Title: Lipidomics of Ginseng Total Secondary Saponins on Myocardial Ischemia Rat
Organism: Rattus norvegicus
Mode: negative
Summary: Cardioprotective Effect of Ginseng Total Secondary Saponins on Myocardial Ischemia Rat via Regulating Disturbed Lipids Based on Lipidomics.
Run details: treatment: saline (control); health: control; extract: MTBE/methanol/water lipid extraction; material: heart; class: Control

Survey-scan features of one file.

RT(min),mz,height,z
3.33,723.503,1.7e4,1
3.44,836.587,2.6e4,1
6.63,661.276,1.5e5,1
6.63,683.258,2.6e4,1
6.63,943.655,2.1e4,1
6.63,1056.740,1.4e4,1
6.76,854.582,1.9e4,1
6.78,623.237,7.6e4,1
6.78,691.225,1.6e4,1
6.79,601.255,3.0e5,1
6.83,975.660,1.2e4,1
6.96,586.316,2.5e4,1
7.01,587.240,1.2e4,-
7.03,498.263,2.2e4,1
7.08,595.290,5.7e4,1
7.14,619.289,2.8e5,1
7.14,687.276,4.4e4,1
7.16,853.578,3.8e4,-
7.16,826.559,2.1e4,1
7.19,568.269,5.5e4,1
7.19,498.264,1.8e4,-
7.19,713.474,1.7e4,1
7.19,741.497,1.7e4,-
7.23,544.269,3.5e4,1
7.27,595.290,4.6e4,1
7.30,619.289,2.3e5,1
7.30,740.493,4.2e4,-
7.30,687.277,3.7e4,1
7.32,538.316,1.8e4,1
7.38,989.675,2.6e4,1
7.38,1102.762,1.4e4,1
7.39,507.273,3.7e4,1
7.39,544.269,1.7e4,-
7.39,575.261,1.3e4,-
7.43,680.318,4.8e4,1
7.45,612.329,5.3e5,1
7.47,564.330,3.5e5,1
7.47,632.317,5.5e4,1
7.47,1083.664,5.2e4,1
7.47,723.502,3.0e4,1
7.47,836.588,1.8e4,1
7.49,1155.663,2.8e4,1
7.50,1107.662,5.7e4,1
7.50,656.317,3.4e4,1
7.52,588.329,1.5e6,1
7.52,1131.662,1.3e5,1
7.52,528.309,2.2e4,1
7.54,1135.596,1.3e4,1
7.56,1067.608,2.4e5,1
7.56,592.264,2.7e4,1
7.57,524.277,9.8e5,-
7.57,1049.562,2.1e5,1
7.57,526.284,3.3e4,-
7.57,615.269,1.5e4,-
7.57,1032.557,1.2e4,-
7.59,507.272,6.4e4,1
7.59,476.278,5.6e4,1
7.61,1025.562,1.6e5,1
7.61,977.563,4.8e4,1
7.61,1047.543,1.2e4,1
7.61,1008.556,1.1e4,-
7.62,1001.561,2.8e5,1
7.62,568.265,3.2e4,1
7.62,1023.544,1.8e4,1
7.64,500.277,7.4e5,1
7.64,571.288,1.3e4,-
7.66,1019.609,6.8e4,1
7.68,564.330,3.3e5,1
7.68,1043.608,1.6e5,1
7.68,1083.662,1.6e4,1
7.68,632.317,1.5e4,1
7.68,1111.596,1.4e4,1
7.69,588.329,7.4e5,1
7.69,525.281,2.7e5,-
7.69,1049.562,1.3e5,1
7.69,1107.662,5.5e4,1
7.69,1131.661,3.9e4,1
7.69,592.264,3.0e4,1
7.69,528.309,2.6e4,-
7.69,524.259,1.4e4,-
7.73,582.283,4.5e4,1
7.73,615.269,2.3e4,1
7.73,1008.556,1.4e4,-
7.74,483.272,6.2e4,1
7.74,614.345,4.5e4,1
7.76,1020.535,2.2e4,1
7.76,953.562,1.3e4,-
7.78,500.277,1.1e6,1
7.78,1001.560,3.9e5,1
7.78,495.251,2.9e5,1
7.78,977.562,1.0e5,1
7.78,558.283,4.1e4,1
7.78,568.265,3.6e4,-
7.78,1023.542,1.8e4,1
7.78,958.520,1.4e4,-
7.78,979.530,1.3e4,-
7.79,996.534,1.5e5,1
7.79,991.508,1.0e5,1
7.79,476.278,6.1e4,1
7.79,500.781,1.5e4,-
